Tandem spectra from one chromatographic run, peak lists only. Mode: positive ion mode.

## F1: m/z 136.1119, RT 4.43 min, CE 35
INTENSE (over 20%) | 136.1120
FAINT (up to 5%) | 121.0887

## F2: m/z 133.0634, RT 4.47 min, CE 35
INTENSE (over 20%) | 73.0600 105.0700 109.9489 133.0640

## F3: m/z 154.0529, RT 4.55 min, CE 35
INTENSE (over 20%) | 58.0659 154.0530
MODERATE (5 to 20%) | 59.0737 72.0814
FAINT (up to 5%) | 109.0650 126.0914

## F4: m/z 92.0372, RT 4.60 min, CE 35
INTENSE (over 20%) | 52.0190
MODERATE (5 to 20%) | 65.0266 66.0218 80.9209 92.0375

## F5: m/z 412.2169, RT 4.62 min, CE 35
INTENSE (over 20%) | 61.0265 67.0550 104.9104 110.0549 148.9675 161.9695 172.9947 184.0733 204.9189 226.8354 237.0976 288.1638 303.3127 392.6910

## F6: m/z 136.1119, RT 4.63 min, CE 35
INTENSE (over 20%) | 136.1120
FAINT (up to 5%) | 121.0888

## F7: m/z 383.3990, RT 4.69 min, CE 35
INTENSE (over 20%) | 193.1336 313.1761
MODERATE (5 to 20%) | 62.9587 72.0814 76.0469 81.0703 103.1412 140.1706 155.8689 167.9967 293.8077 354.4372 374.3230

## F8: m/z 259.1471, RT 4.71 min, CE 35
INTENSE (over 20%) | 57.0706 87.0154 119.1276 175.1110 189.1637 204.2184 217.1583 217.8992
MODERATE (5 to 20%) | 71.9522 95.1335 114.9958 195.0396 245.2892

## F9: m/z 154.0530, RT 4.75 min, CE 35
INTENSE (over 20%) | 58.0658 154.0530
MODERATE (5 to 20%) | 59.0737 72.0814
FAINT (up to 5%) | 126.0912 136.0754

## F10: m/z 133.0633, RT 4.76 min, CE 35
INTENSE (over 20%) | 51.9786 55.0552 66.9173 80.0367 91.0545 105.0702 110.9961 133.0640

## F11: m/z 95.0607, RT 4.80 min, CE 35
INTENSE (over 20%) | 54.0346 95.0608
MODERATE (5 to 20%) | 53.9982 67.0549 68.0502 72.0285
FAINT (up to 5%) | 51.9567 53.0787

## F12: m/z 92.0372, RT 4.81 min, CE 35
INTENSE (over 20%) | 52.0189
MODERATE (5 to 20%) | 51.0253 65.0267 92.0373

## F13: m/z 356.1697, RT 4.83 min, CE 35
INTENSE (over 20%) | 72.0299 72.0922 76.8786 76.9044 82.9897 113.1163 156.0767 163.9000 202.0912 246.9291

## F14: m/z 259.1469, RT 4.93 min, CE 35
INTENSE (over 20%) | 57.0705 61.0155 66.9958 114.0914 130.0866 147.8782 160.0262 171.1162 175.1114 189.1272 213.1637 217.1583 222.8594 231.1738

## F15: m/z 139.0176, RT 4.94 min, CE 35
INTENSE (over 20%) | 56.9655 121.0397
MODERATE (5 to 20%) | 85.0327 121.9423

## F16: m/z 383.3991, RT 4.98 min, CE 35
INTENSE (over 20%) | 193.1335 217.8942 217.9069 313.1749
MODERATE (5 to 20%) | 72.8834 96.0067 118.8487 136.0058 165.1382 187.0971 235.0793 288.3470 301.0478 301.9750

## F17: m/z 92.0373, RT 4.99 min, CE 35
INTENSE (over 20%) | 52.0189 65.0267
MODERATE (5 to 20%) | 62.9550 67.0843

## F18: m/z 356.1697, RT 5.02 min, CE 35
INTENSE (over 20%) | 215.0817 215.0944
MODERATE (5 to 20%) | 59.0665 110.0713 120.0552 132.1446 155.8734 160.1368 184.1376 252.9170 282.1885 282.8224 285.7435

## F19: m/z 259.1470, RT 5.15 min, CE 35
INTENSE (over 20%) | 54.8984 57.0704 69.9012 76.0289 110.0604 112.0506 114.0914 133.1010 171.1167 175.1121 199.1482 217.1586 231.1748

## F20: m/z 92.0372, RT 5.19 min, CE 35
INTENSE (over 20%) | 52.0189 65.0266
MODERATE (5 to 20%) | 66.0219 92.0373

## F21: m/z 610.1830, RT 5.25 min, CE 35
INTENSE (over 20%) | 91.0578 136.0616 355.0702
MODERATE (5 to 20%) | 239.0949 285.0088 299.0610 373.0787
FAINT (up to 5%) | 59.9643 99.9646 167.0556 230.1108 268.9781 469.6543 511.8357

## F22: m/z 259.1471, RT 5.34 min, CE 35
INTENSE (over 20%) | 55.0549 83.0864 105.0698 111.0639 114.0917 130.0865 161.1327 200.1558 217.1586 231.1739 236.0789 241.1590

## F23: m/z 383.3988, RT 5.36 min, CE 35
INTENSE (over 20%) | 145.0861 193.1333 234.0768 313.1758
MODERATE (5 to 20%) | 87.1159 90.9927 257.7539 336.8704 365.2074

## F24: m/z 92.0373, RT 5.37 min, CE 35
INTENSE (over 20%) | 52.0189
MODERATE (5 to 20%) | 65.0267 66.0219 68.9445 73.0809 74.0608 92.0372

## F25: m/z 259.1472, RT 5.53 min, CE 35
INTENSE (over 20%) | 72.8833 114.0914 161.0961 175.1111 189.1640 217.1584 231.1726 247.9501

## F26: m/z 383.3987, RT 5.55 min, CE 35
INTENSE (over 20%) | 165.1389 193.1333 313.1754
MODERATE (5 to 20%) | 52.9184 66.9523 78.0808 82.8744 105.9617 127.0050 170.8577 196.1687 293.9448 365.2062

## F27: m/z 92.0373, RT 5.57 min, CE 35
INTENSE (over 20%) | 52.0189 65.0266
MODERATE (5 to 20%) | 71.9488 92.0373

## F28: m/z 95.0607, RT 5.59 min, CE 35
INTENSE (over 20%) | 54.0346 95.0607
MODERATE (5 to 20%) | 53.9982 55.0548 67.0548 68.0501 72.0284 77.9925
FAINT (up to 5%) | 62.9839 90.8764

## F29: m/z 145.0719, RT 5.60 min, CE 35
INTENSE (over 20%) | 145.0720
MODERATE (5 to 20%) | 121.9663
FAINT (up to 5%) | 62.9298 100.0794 100.0856 101.0553 101.0614 101.0826 102.0586 130.0531 130.0594 131.0565

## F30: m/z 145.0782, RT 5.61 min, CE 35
INTENSE (over 20%) | 145.0783
MODERATE (5 to 20%) | 100.0793 100.0855 101.0553 101.0614 121.9663
FAINT (up to 5%) | 62.9297 101.0826 102.0585 130.0531 130.0594

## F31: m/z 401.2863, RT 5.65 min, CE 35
INTENSE (over 20%) | 70.0658 401.2864
MODERATE (5 to 20%) | 70.0052 86.0968 96.0058 118.0259 156.8228 175.1190 225.1707 316.1880 364.8665 390.4529

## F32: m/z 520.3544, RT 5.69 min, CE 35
INTENSE (over 20%) | 75.9143 82.9367 180.0625 251.0469 307.1093 363.1710 419.2327 442.0938 464.2804 475.2970 502.9450

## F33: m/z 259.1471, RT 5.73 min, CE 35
INTENSE (over 20%) | 80.8947 121.1011 161.1323 175.1115 189.1640 199.1479 200.9656 213.1633 217.1212 217.1583 231.1738

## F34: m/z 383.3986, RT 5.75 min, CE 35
INTENSE (over 20%) | 95.0859 193.1333 311.9365 313.1757 365.2064
MODERATE (5 to 20%) | 63.9519 75.0301 80.9093 128.9532 158.9178 261.8311

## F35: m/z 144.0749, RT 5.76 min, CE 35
INTENSE (over 20%) | 144.0750
MODERATE (5 to 20%) | 99.0760 100.0519 100.0581 101.0552
FAINT (up to 5%) | 99.0821 100.0794 100.0856 101.0614 102.0585 121.9663 129.0498 129.0561 130.0532

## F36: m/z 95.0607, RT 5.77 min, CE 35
INTENSE (over 20%) | 54.0346 72.0286 95.0607
MODERATE (5 to 20%) | 53.9982 54.9972 60.0185 67.0548 68.0501 77.9926

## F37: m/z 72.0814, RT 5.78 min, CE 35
INTENSE (over 20%) | 72.0814
MODERATE (5 to 20%) | 55.0550 57.0580
FAINT (up to 5%) | 53.0393 56.0502

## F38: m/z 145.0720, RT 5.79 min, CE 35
INTENSE (over 20%) | 145.0721
FAINT (up to 5%) | 62.9297 100.0794 100.0854 101.0552 101.0614 101.0825 102.0586 121.9663 130.0532 130.0596

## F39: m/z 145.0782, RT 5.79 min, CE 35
INTENSE (over 20%) | 145.0782
MODERATE (5 to 20%) | 100.0793 100.0855 101.0552 101.0614 121.9663
FAINT (up to 5%) | 62.9296 101.0826 102.0585 130.0530 130.0593 131.0564

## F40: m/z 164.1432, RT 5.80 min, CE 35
INTENSE (over 20%) | 164.1432
MODERATE (5 to 20%) | 100.0247 118.0350
FAINT (up to 5%) | 82.0143 121.0887 123.0405 135.1040 140.9908 141.0508

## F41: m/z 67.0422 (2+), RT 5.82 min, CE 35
INTENSE (over 20%) | 58.1985 61.8646 61.9569 67.0424 71.1928 73.2359 80.1893 81.2737 107.5017

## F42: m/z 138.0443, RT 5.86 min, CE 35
INTENSE (over 20%) | 94.0656 96.0448 124.0394
MODERATE (5 to 20%) | 78.0344

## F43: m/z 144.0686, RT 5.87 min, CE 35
INTENSE (over 20%) | 144.0686
FAINT (up to 5%) | 99.0760 99.0821 100.0519 100.0581 100.0793 100.0856 101.0552 101.0613 121.9663 129.0497 129.0561 130.0531

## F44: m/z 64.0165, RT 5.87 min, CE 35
INTENSE (over 20%) | 50.7572 55.1760 55.5185 55.9198 57.6645 59.7747 64.0188

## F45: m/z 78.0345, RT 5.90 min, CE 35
INTENSE (over 20%) | 64.5313 78.0344

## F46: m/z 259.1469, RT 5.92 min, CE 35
INTENSE (over 20%) | 79.0443 133.1013 140.9591 158.9662 171.1167 189.1637 216.1851 217.1585 231.1745 241.1587

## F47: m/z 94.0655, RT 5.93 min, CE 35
INTENSE (over 20%) | 94.0655
FAINT (up to 5%) | 67.0550 71.0298 80.0349

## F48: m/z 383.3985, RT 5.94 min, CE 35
INTENSE (over 20%) | 79.0958 79.1125 103.0392 125.0564 125.0616 178.9854 193.1334 303.2188 313.1762 322.3291 365.2066
MODERATE (5 to 20%) | 63.9822 199.8857 278.7924

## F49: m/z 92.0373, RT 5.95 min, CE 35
INTENSE (over 20%) | 52.0189
MODERATE (5 to 20%) | 51.9634 65.0266 65.0392 66.0217 92.0371

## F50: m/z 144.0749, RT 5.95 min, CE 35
INTENSE (over 20%) | 144.0750
MODERATE (5 to 20%) | 99.0759 100.0518 101.0552
FAINT (up to 5%) | 99.0821 100.0580 100.0792 100.0856 101.0613 121.9664 129.0499 129.0561 130.0533 130.0596

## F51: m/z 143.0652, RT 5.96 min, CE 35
INTENSE (over 20%) | 143.0653
FAINT (up to 5%) | 98.0726 98.0787 99.0486 99.0547 99.0760 100.0519 100.0578 101.0552 128.0464 128.0526 129.0500

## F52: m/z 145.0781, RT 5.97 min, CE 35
INTENSE (over 20%) | 145.0783
MODERATE (5 to 20%) | 100.0794 100.0855 101.0553 101.0614
FAINT (up to 5%) | 101.0826 102.0586 121.9662 130.0531 130.0593 131.0567

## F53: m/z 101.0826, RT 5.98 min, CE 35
INTENSE (over 20%) | 101.0826
FAINT (up to 5%) | 59.0611 72.0718

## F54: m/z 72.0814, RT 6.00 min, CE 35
INTENSE (over 20%) | 72.0814
MODERATE (5 to 20%) | 55.0550 57.0580
FAINT (up to 5%) | 53.0393 70.0658

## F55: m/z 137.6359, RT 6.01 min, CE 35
INTENSE (over 20%) | 94.0656 96.0448 124.0395
MODERATE (5 to 20%) | 78.0344

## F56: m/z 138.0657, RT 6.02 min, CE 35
INTENSE (over 20%) | 94.0656 96.0448 124.0394
MODERATE (5 to 20%) | 78.0344

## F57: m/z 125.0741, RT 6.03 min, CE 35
INTENSE (over 20%) | 102.0585
MODERATE (5 to 20%) | 102.0223 120.0327 125.0707 125.0744
FAINT (up to 5%) | 84.0480

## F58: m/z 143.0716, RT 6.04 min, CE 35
INTENSE (over 20%) | 143.0715
MODERATE (5 to 20%) | 98.0726 99.0485 99.0760 100.0518 128.0464
FAINT (up to 5%) | 98.0786 99.0547 100.0577 101.0551 128.0526 129.0497

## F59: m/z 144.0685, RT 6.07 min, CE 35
INTENSE (over 20%) | 144.0687
FAINT (up to 5%) | 99.0760 99.0822 100.0519 100.0581 100.0793 100.0857 101.0552 101.0613 102.0585 129.0498 129.0561 130.0531 130.0592

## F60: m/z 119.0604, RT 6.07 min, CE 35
INTENSE (over 20%) | 96.0448 119.0605
FAINT (up to 5%) | 78.0344

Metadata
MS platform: Q Exactive
Latitude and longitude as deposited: 48.15 N, 123.01 W
Setting: Puget Sound seawater, 8 m depth, summer
Dose: 90 nM
Time: 96 hours
Treatment: 13C7,15N-labelled homarine
Material: marine particulate matter on filter
Method: HILIC positive mode DDA
Data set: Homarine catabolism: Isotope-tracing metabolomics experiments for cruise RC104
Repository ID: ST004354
